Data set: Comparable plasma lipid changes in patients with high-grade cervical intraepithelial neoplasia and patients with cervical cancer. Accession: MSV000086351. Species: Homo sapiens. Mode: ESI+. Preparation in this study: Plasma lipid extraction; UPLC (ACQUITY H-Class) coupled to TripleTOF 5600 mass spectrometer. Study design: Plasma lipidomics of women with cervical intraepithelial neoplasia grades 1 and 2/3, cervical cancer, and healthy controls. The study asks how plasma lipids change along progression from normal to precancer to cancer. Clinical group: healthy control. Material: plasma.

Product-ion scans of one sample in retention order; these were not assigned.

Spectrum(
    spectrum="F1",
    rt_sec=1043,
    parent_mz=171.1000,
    ions=[
    (171.1000,100),
    (171.1037,80),
    (89.0669,20),
    (93.0603,20),
    (99.0837,20),
    (153.1248,20),
    (58.0675,10)
]
)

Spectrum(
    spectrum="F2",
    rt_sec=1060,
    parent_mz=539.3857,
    ions=[
    (539.3907,100),
    (522.1329,39)
]
)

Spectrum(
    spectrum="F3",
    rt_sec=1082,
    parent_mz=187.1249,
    ions=[
    (187.1235,100),
    (187.1274,67),
    (145.0979,29),
    (88.0195,14),
    (145.0928,14),
    (55.0512,5)
]
)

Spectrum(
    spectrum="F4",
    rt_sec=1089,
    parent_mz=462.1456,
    ions=[
    (445.1152,100),
    (462.1438,83),
    (445.1241,72),
    (445.1062,45),
    (429.0879,33),
    (429.0937,28),
    (341.0076,17),
    (429.0820,17)
]
)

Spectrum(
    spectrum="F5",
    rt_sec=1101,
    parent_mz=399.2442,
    ions=[
    (399.2464,100),
    (399.2408,73),
    (59.0666,65),
    (59.0612,46),
    (299.1721,27),
    (213.0513,19)
]
)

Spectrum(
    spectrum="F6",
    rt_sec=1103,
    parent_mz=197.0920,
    ions=[
    (113.0350,100),
    (152.9295,100),
    (155.0826,100),
    (152.9225,77),
    (112.0772,38),
    (182.1115,38)
]
)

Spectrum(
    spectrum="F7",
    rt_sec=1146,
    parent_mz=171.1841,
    ions=[
    (72.0451,100),
    (89.0725,65),
    (171.1834,65),
    (58.0676,32),
    (69.0770,32),
    (89.0845,32),
    (93.0510,32)
]
)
